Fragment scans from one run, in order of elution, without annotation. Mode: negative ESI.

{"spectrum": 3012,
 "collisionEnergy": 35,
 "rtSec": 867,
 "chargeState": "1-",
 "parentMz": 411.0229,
 "ms2": [[240.981, 100], [242.029, 94], [332.136, 16], [170.098, 11], [169.016, 10], [393.979, 5], [368.126, 4]]}

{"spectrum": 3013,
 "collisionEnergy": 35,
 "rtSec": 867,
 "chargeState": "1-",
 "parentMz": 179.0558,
 "ms2": [[161.117, 100], [143.122, 48], [89.053, 43], [119.052, 27], [131.007, 17], [113.054, 11], [100.950, 8], [86.958, 7], [149.058, 6], [135.035, 5]]}

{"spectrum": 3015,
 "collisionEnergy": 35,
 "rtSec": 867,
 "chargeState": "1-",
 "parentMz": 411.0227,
 "ms2": [[240.997, 100], [169.017, 11], [331.071, 9], [367.034, 3], [393.084, 2]]}

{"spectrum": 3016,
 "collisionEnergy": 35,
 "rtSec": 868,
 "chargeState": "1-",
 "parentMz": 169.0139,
 "ms2": [[125.011, 100]]}

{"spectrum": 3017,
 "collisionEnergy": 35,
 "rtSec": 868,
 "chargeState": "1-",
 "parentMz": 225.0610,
 "ms2": [[179.019, 100]]}

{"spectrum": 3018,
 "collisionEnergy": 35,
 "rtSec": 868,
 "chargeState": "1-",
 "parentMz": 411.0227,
 "ms2": [[241.059, 100], [242.009, 90], [332.072, 15], [169.065, 11], [170.103, 11], [368.090, 6], [393.957, 4]]}

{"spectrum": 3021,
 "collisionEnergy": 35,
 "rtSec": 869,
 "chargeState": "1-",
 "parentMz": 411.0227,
 "ms2": [[241.023, 100], [169.106, 11], [331.036, 9], [367.064, 3]]}

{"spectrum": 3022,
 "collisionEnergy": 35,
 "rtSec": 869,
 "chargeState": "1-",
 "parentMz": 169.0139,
 "ms2": [[125.016, 100]]}

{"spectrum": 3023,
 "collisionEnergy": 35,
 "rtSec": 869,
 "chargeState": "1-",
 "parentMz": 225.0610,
 "ms2": [[179.076, 100], [180.981, 3]]}

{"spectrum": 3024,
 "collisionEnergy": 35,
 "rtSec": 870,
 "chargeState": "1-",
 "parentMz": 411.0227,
 "ms2": [[240.993, 100], [242.038, 99], [332.229, 15], [169.098, 11], [170.129, 11], [368.122, 5], [394.072, 4]]}

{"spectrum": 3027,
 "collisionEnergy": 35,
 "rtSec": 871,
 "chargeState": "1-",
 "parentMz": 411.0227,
 "ms2": [[240.995, 100], [169.027, 11], [331.057, 9], [367.087, 3]]}

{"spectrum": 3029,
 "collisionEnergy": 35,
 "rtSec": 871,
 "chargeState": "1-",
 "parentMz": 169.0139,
 "ms2": [[125.024, 100]]}

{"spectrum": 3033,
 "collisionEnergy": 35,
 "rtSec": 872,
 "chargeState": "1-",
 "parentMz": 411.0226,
 "ms2": [[241.008, 100], [169.066, 12], [331.094, 10], [367.117, 3]]}

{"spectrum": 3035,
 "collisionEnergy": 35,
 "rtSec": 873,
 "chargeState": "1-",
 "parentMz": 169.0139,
 "ms2": [[125.016, 100]]}

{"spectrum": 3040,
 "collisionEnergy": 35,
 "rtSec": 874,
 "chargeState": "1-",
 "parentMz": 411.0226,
 "ms2": [[240.995, 100], [168.995, 10], [331.082, 8], [366.997, 3]]}

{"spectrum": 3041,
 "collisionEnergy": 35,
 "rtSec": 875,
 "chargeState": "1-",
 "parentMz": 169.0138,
 "ms2": [[125.026, 100]]}

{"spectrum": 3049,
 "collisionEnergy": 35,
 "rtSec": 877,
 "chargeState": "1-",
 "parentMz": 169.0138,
 "ms2": [[125.022, 100]]}

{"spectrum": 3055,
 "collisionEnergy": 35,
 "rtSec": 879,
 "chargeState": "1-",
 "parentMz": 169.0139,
 "ms2": [[125.016, 100]]}

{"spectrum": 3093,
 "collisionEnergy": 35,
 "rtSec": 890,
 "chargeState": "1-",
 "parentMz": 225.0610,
 "ms2": [[178.966, 100]]}

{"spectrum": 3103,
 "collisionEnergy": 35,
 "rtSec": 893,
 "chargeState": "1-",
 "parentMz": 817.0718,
 "ms2": [[798.507, 100], [575.248, 49], [799.175, 41], [711.019, 35], [781.146, 30], [569.254, 28], [789.112, 28], [581.544, 28], [754.444, 25], [517.158, 25]]}

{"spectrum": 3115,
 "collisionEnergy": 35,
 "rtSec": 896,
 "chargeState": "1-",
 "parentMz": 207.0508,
 "ms2": [[161.063, 100], [173.062, 35], [74.002, 11], [163.071, 7], [189.151, 5]]}

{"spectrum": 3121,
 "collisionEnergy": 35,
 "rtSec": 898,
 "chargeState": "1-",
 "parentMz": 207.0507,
 "ms2": [[161.012, 100], [173.129, 35], [74.070, 12], [163.089, 6], [189.108, 4]]}

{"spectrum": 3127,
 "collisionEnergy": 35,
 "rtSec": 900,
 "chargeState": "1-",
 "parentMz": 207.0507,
 "ms2": [[161.074, 100], [173.116, 29], [74.062, 9], [163.042, 5], [188.985, 4]]}

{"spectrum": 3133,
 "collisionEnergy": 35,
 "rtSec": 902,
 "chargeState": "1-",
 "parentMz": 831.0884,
 "ms2": [[812.849, 100], [787.021, 22], [821.636, 13], [809.521, 10], [554.318, 10], [599.481, 10], [769.018, 7], [799.037, 5], [413.214, 5], [487.206, 5]]}

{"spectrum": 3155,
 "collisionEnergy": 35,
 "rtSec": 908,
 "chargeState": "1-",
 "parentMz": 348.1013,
 "ms2": [[207.067, 100], [304.065, 84]]}

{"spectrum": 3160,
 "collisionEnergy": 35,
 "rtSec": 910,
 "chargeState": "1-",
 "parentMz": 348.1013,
 "ms2": [[207.112, 100], [304.098, 80]]}

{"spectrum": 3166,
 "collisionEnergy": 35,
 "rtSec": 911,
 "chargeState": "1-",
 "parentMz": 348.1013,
 "ms2": [[207.063, 100], [304.014, 82]]}

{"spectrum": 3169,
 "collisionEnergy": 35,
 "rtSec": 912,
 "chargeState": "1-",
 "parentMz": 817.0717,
 "ms2": [[798.868, 100], [303.345, 11], [649.192, 11], [736.821, 10], [678.241, 7], [755.045, 7], [710.940, 6], [580.879, 6], [698.531, 5], [802.465, 5]]}

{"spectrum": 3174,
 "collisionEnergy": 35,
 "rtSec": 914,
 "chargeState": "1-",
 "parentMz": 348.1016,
 "ms2": [[207.121, 100], [304.208, 72], [303.586, 6]]}

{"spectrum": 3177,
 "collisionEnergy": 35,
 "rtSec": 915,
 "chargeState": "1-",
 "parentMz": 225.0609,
 "ms2": [[178.956, 100]]}

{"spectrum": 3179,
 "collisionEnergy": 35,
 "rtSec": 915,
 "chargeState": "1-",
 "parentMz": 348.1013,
 "ms2": [[207.077, 100], [304.056, 83]]}

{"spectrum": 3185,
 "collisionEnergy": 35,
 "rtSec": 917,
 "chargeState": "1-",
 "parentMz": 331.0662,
 "ms2": [[169.001, 100], [313.002, 6], [125.118, 5]]}

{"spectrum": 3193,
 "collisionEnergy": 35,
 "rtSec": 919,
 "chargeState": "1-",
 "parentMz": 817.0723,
 "ms2": [[798.742, 100], [767.069, 7], [755.131, 7], [464.902, 5], [807.871, 5], [770.685, 5], [371.321, 5], [753.129, 5], [786.348, 4], [647.336, 4]]}

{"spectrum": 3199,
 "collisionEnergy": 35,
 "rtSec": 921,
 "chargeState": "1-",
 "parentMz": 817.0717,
 "ms2": [[798.796, 100], [581.206, 8], [752.998, 8], [292.179, 7], [730.770, 7], [440.857, 7], [780.804, 6], [799.532, 6], [682.303, 6], [612.843, 6]]}

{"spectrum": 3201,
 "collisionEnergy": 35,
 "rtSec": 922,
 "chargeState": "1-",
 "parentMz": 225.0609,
 "ms2": [[178.959, 100]]}

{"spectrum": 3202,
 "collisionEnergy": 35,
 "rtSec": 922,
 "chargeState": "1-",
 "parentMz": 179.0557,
 "ms2": [[161.065, 100], [88.957, 49], [143.109, 45], [119.038, 22], [87.014, 13], [113.093, 10], [117.127, 9], [131.062, 9], [101.015, 6], [135.036, 5]]}

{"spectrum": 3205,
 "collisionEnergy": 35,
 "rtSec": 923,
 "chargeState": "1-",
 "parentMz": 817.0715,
 "ms2": [[798.652, 100], [807.627, 23], [799.306, 19], [780.913, 12], [770.953, 11], [755.052, 10], [424.680, 8], [677.353, 8], [417.096, 8], [550.138, 7]]}

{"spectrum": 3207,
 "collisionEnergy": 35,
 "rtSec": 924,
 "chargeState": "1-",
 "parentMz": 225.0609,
 "ms2": [[178.992, 100]]}

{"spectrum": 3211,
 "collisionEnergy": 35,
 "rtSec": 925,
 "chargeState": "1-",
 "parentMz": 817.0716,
 "ms2": [[798.833, 100], [773.024, 15], [780.972, 15], [675.088, 7], [807.469, 6], [600.530, 6], [770.807, 5], [669.477, 5], [368.748, 5], [297.085, 4]]}

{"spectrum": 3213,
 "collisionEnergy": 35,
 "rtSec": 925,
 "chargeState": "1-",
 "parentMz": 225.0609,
 "ms2": [[179.008, 100]]}

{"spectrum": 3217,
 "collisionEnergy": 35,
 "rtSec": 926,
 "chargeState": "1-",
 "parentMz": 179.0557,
 "ms2": [[160.990, 100], [89.037, 47], [143.122, 39], [119.017, 20], [158.976, 10], [86.996, 10], [135.019, 9], [131.019, 6], [148.889, 6], [101.034, 6]]}

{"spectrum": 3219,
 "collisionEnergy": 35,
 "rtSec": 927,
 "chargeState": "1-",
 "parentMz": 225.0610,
 "ms2": [[178.963, 100]]}

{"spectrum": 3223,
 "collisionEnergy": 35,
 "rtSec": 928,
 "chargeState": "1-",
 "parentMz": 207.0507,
 "ms2": [[160.974, 100], [173.138, 22], [74.092, 8], [163.103, 3], [188.998, 2]]}

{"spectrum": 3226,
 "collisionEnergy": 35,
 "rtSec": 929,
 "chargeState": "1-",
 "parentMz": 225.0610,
 "ms2": [[179.015, 100]]}

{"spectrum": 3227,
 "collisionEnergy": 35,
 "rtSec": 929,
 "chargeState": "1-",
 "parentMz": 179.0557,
 "ms2": [[161.063, 100], [88.919, 40], [142.976, 40], [118.981, 24], [113.004, 12], [87.052, 11], [130.998, 11], [159.101, 10], [134.995, 6], [148.992, 6]]}

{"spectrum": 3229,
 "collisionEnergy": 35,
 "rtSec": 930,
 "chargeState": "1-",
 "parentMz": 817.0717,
 "ms2": [[798.954, 100], [780.778, 32], [795.334, 17], [581.290, 12], [463.238, 10], [785.618, 10], [631.027, 10], [568.533, 8], [622.180, 8], [773.077, 8]]}

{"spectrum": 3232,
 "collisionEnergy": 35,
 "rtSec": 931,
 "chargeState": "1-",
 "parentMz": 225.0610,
 "ms2": [[179.095, 100]]}

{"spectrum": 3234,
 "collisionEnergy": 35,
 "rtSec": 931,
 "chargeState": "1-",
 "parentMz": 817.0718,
 "ms2": [[798.919, 100], [772.850, 11], [600.373, 10], [755.033, 8], [477.020, 6], [481.897, 5], [736.941, 4], [705.312, 4], [734.442, 4], [722.899, 4]]}

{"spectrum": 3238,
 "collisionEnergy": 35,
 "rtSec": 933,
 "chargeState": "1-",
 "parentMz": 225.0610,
 "ms2": [[179.068, 100]]}

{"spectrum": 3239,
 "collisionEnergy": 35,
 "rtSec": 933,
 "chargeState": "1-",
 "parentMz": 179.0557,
 "ms2": [[161.019, 100], [142.988, 37], [89.102, 27], [119.018, 20], [131.015, 13], [113.061, 9], [117.070, 7], [134.978, 6], [148.962, 5], [151.043, 5]]}

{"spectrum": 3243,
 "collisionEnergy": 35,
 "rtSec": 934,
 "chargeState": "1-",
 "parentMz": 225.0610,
 "ms2": [[178.924, 100]]}

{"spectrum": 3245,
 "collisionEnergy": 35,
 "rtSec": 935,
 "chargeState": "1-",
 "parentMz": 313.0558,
 "ms2": [[295.062, 100]]}

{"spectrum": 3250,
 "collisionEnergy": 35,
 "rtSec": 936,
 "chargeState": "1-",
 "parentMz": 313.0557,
 "ms2": [[295.037, 100]]}

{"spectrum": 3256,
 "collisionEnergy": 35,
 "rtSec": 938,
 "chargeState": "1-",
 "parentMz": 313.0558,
 "ms2": [[295.025, 100], [169.086, 2]]}

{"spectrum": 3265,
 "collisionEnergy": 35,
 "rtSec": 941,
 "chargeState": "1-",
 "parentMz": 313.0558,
 "ms2": [[295.038, 100], [169.039, 3]]}

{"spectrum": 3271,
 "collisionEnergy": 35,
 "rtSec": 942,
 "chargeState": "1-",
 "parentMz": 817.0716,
 "ms2": [[798.800, 100], [788.979, 9], [300.902, 7], [755.125, 6], [270.986, 6], [614.020, 4], [743.229, 4], [332.715, 4], [513.142, 4], [768.649, 3]]}

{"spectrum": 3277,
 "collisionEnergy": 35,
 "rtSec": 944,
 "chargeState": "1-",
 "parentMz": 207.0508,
 "ms2": [[160.980, 100], [173.134, 28], [73.969, 10], [163.021, 5], [189.014, 4]]}

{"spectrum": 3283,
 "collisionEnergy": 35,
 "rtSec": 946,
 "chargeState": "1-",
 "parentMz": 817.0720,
 "ms2": [[798.938, 100], [754.582, 17], [729.015, 11], [780.650, 10], [483.089, 10], [736.503, 8], [798.133, 8], [771.060, 7], [303.254, 6], [767.291, 5]]}

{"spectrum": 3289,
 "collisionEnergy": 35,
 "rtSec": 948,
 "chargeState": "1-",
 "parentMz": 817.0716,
 "ms2": [[799.035, 100], [798.217, 37], [781.169, 30], [806.983, 28], [800.605, 28], [772.660, 25], [755.133, 16], [729.425, 11], [370.788, 10], [279.309, 10]]}

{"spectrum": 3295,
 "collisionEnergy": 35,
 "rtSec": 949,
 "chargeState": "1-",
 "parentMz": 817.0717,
 "ms2": [[798.834, 100], [780.916, 22], [773.140, 19], [678.401, 10], [808.446, 8], [301.181, 7], [780.286, 7], [727.096, 6], [771.321, 5], [755.036, 4]]}

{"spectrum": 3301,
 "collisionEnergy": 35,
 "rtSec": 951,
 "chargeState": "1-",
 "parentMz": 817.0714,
 "ms2": [[799.020, 100], [773.006, 57], [798.418, 15], [744.360, 12], [780.983, 12], [537.499, 11], [787.284, 10], [754.600, 10], [741.391, 9], [581.180, 8]]}

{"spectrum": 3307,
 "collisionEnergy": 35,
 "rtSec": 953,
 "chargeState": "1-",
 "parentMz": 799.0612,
 "ms2": [[300.985, 100], [780.887, 36], [479.009, 18], [762.920, 12], [273.058, 10], [298.983, 6], [317.020, 5], [770.984, 4], [755.009, 3], [247.023, 3]]}

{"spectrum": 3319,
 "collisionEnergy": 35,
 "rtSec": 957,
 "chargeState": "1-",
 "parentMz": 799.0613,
 "ms2": [[301.015, 100], [780.901, 37], [479.043, 20], [762.991, 12], [273.015, 10], [316.967, 5], [299.008, 5], [247.100, 4], [771.032, 3], [497.105, 3]]}

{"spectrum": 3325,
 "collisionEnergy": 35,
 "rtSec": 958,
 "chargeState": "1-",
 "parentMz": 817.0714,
 "ms2": [[798.963, 100], [798.232, 33], [754.946, 20], [772.287, 15], [737.019, 12], [581.293, 10], [808.044, 8], [792.464, 8], [602.814, 8], [333.221, 7]]}

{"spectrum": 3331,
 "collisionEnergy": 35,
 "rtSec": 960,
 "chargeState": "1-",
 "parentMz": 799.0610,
 "ms2": [[301.017, 100], [780.843, 38], [479.055, 19], [762.935, 10], [273.050, 10], [316.990, 5], [754.962, 4], [770.943, 4], [299.054, 4], [461.110, 3]]}

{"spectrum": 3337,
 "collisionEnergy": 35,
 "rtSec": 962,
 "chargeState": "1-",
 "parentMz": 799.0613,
 "ms2": [[300.993, 100], [780.842, 36], [479.006, 18], [763.015, 11], [273.096, 10], [317.053, 7], [299.015, 4], [770.998, 3], [247.053, 3], [453.053, 3]]}

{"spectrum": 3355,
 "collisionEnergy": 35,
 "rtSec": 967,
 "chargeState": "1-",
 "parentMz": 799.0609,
 "ms2": [[300.997, 100], [781.011, 31], [478.956, 22], [273.117, 10], [762.874, 9], [299.024, 6], [317.028, 6], [780.367, 4], [247.013, 4], [453.192, 4]]}

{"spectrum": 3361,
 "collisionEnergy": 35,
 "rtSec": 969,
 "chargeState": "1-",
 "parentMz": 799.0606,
 "ms2": [[301.003, 100], [780.866, 33], [478.959, 19], [273.115, 10], [762.900, 8], [299.051, 5], [316.981, 5], [754.987, 3], [453.086, 3], [247.219, 3]]}

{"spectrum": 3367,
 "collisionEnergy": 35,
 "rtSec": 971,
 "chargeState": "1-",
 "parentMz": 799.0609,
 "ms2": [[300.981, 100], [780.891, 34], [479.026, 19], [273.068, 11], [762.878, 10], [298.990, 6], [317.042, 5], [460.991, 4], [247.108, 4], [755.105, 4]]}

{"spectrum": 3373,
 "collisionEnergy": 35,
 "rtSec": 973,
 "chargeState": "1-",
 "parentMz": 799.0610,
 "ms2": [[301.015, 100], [780.937, 31], [478.956, 18], [273.062, 11], [762.948, 8], [317.068, 6], [299.095, 5], [771.008, 4], [755.128, 3], [247.058, 3]]}

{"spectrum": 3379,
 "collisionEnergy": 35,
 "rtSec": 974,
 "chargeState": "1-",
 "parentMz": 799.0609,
 "ms2": [[301.010, 100], [780.986, 26], [478.941, 19], [273.118, 10], [763.033, 7], [317.050, 5], [299.046, 5], [754.995, 3], [780.382, 3], [453.088, 3]]}

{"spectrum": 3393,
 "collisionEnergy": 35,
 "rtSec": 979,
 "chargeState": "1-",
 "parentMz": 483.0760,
 "ms2": [[331.054, 100]]}

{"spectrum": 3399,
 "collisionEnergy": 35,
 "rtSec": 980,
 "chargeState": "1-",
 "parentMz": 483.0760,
 "ms2": [[331.069, 100]]}

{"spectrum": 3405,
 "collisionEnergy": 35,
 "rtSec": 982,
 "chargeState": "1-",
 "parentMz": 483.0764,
 "ms2": [[331.074, 100], [422.999, 2]]}

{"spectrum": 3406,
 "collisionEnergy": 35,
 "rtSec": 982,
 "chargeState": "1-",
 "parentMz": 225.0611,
 "ms2": [[178.985, 100]]}

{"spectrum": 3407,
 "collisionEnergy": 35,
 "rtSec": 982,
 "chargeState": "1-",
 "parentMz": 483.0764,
 "ms2": [[331.042, 100], [423.033, 25], [332.064, 14], [423.978, 5], [271.119, 3]]}

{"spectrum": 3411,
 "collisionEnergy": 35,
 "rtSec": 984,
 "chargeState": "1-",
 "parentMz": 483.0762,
 "ms2": [[331.074, 100]]}

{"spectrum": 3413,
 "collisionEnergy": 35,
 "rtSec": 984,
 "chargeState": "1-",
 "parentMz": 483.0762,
 "ms2": [[332.099, 100], [331.173, 75], [424.116, 5], [423.068, 3]]}

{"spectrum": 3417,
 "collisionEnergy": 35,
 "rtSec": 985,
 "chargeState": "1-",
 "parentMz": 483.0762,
 "ms2": [[331.070, 100]]}

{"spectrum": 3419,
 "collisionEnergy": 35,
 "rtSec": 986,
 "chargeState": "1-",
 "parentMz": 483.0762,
 "ms2": [[331.086, 100], [332.084, 75], [423.001, 9], [424.030, 3]]}

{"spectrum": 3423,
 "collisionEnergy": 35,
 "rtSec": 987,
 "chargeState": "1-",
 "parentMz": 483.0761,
 "ms2": [[331.065, 100]]}

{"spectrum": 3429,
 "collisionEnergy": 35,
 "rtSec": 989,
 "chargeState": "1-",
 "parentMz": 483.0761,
 "ms2": [[331.076, 100]]}

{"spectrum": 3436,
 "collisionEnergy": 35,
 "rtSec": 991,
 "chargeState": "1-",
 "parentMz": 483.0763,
 "ms2": [[331.053, 100], [423.033, 2]]}

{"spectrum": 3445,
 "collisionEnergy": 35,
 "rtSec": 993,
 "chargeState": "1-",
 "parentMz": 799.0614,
 "ms2": [[300.999, 100], [780.824, 29], [479.077, 19], [273.120, 11], [762.927, 8], [298.979, 5], [316.929, 5], [247.117, 4], [453.010, 4], [755.039, 3]]}

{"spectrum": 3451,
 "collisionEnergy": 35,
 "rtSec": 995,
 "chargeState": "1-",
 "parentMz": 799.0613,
 "ms2": [[300.972, 100], [780.926, 24], [479.016, 18], [273.095, 10], [762.990, 9], [316.954, 5], [299.140, 5], [247.102, 4], [754.908, 3], [453.055, 3]]}

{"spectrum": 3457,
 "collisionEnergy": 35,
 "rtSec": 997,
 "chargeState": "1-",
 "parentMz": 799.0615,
 "ms2": [[301.007, 100], [780.907, 25], [479.069, 18], [273.004, 11], [762.904, 7], [298.999, 5], [317.018, 5], [247.154, 4], [453.131, 3], [291.076, 3]]}

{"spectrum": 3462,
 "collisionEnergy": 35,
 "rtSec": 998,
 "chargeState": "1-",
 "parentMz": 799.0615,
 "ms2": [[300.982, 100], [780.846, 23], [479.054, 19], [273.091, 10], [762.943, 6], [299.041, 5], [317.001, 5], [247.060, 4], [754.932, 3], [461.007, 2]]}

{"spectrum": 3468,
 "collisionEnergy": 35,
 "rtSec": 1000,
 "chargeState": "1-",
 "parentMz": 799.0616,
 "ms2": [[300.959, 100], [780.884, 27], [479.064, 18], [273.114, 10], [762.865, 7], [316.969, 5], [299.022, 5], [246.993, 4], [453.071, 3], [755.033, 3]]}

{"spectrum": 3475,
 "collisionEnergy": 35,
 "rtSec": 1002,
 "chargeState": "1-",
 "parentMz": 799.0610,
 "ms2": [[301.015, 100], [780.879, 21], [479.016, 17], [273.091, 10], [316.993, 5], [762.912, 5], [299.023, 5], [247.116, 4], [754.948, 3], [453.174, 3]]}

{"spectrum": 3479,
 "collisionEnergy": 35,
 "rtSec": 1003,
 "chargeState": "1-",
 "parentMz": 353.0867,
 "ms2": [[191.028, 100], [179.085, 43], [135.061, 9], [173.132, 3]]}

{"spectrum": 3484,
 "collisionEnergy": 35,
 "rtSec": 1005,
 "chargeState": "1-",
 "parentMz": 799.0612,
 "ms2": [[300.987, 100], [780.827, 22], [478.950, 18], [273.052, 10], [316.956, 6], [762.875, 5], [453.081, 4], [299.067, 4], [247.020, 3], [755.090, 3]]}

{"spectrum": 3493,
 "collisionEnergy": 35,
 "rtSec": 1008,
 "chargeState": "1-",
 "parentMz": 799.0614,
 "ms2": [[300.988, 100], [780.841, 22], [479.014, 20], [273.107, 11], [762.899, 6], [299.064, 5], [317.086, 5], [754.894, 3], [247.136, 3], [453.112, 3]]}

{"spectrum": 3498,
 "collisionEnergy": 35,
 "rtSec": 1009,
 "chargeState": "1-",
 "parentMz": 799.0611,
 "ms2": [[300.997, 100], [780.937, 18], [478.974, 18], [273.009, 10], [317.039, 6], [762.979, 5], [298.990, 4], [247.046, 4], [754.936, 3], [453.131, 3]]}

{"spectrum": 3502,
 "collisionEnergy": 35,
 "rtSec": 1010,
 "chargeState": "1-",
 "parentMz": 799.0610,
 "ms2": [[301.026, 100], [780.885, 21], [479.037, 17], [273.136, 10], [762.903, 5], [316.956, 5], [298.963, 5], [247.110, 4], [452.990, 3], [284.031, 3]]}

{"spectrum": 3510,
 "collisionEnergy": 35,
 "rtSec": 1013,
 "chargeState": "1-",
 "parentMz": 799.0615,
 "ms2": [[300.965, 100], [780.816, 20], [478.969, 17], [272.975, 10], [762.844, 6], [316.973, 5], [299.015, 4], [247.070, 3], [453.187, 3], [755.075, 3]]}

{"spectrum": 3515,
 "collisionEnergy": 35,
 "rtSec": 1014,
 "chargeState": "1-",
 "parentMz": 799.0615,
 "ms2": [[300.969, 100], [780.932, 21], [479.042, 18], [273.161, 9], [762.952, 6], [298.990, 6], [316.931, 5], [453.078, 4], [247.124, 3], [754.866, 3]]}

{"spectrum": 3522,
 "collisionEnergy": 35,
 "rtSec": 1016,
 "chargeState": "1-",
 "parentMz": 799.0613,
 "ms2": [[301.017, 100], [479.051, 18], [780.963, 18], [273.116, 11], [317.026, 6], [763.002, 5], [299.005, 5], [247.103, 4], [453.104, 3], [754.964, 3]]}

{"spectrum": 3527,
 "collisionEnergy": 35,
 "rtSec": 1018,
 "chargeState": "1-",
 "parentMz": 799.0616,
 "ms2": [[300.979, 100], [780.867, 20], [479.010, 18], [273.066, 10], [762.881, 5], [299.055, 5], [317.033, 5], [453.111, 4], [247.119, 3], [461.141, 3]]}

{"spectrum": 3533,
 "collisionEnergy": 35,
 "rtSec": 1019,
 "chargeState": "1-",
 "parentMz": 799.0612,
 "ms2": [[301.006, 100], [780.874, 17], [479.005, 16], [273.094, 11], [299.041, 5], [317.007, 5], [762.980, 4], [754.922, 3], [247.044, 3], [453.103, 3]]}

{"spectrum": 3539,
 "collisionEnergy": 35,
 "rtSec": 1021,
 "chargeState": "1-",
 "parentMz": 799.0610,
 "ms2": [[300.979, 100], [780.916, 19], [479.078, 16], [273.100, 11], [762.820, 5], [300.373, 5], [317.041, 4], [247.143, 4], [299.051, 4], [453.116, 3]]}

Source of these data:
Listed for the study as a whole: Jatropha curcas, blank sample
Instrument: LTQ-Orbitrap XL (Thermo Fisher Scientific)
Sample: organism: Jatropha curcas; tissue: fruit; isolate: KDRI2022_SE15_JC0002; dev stage: stage 2
Project: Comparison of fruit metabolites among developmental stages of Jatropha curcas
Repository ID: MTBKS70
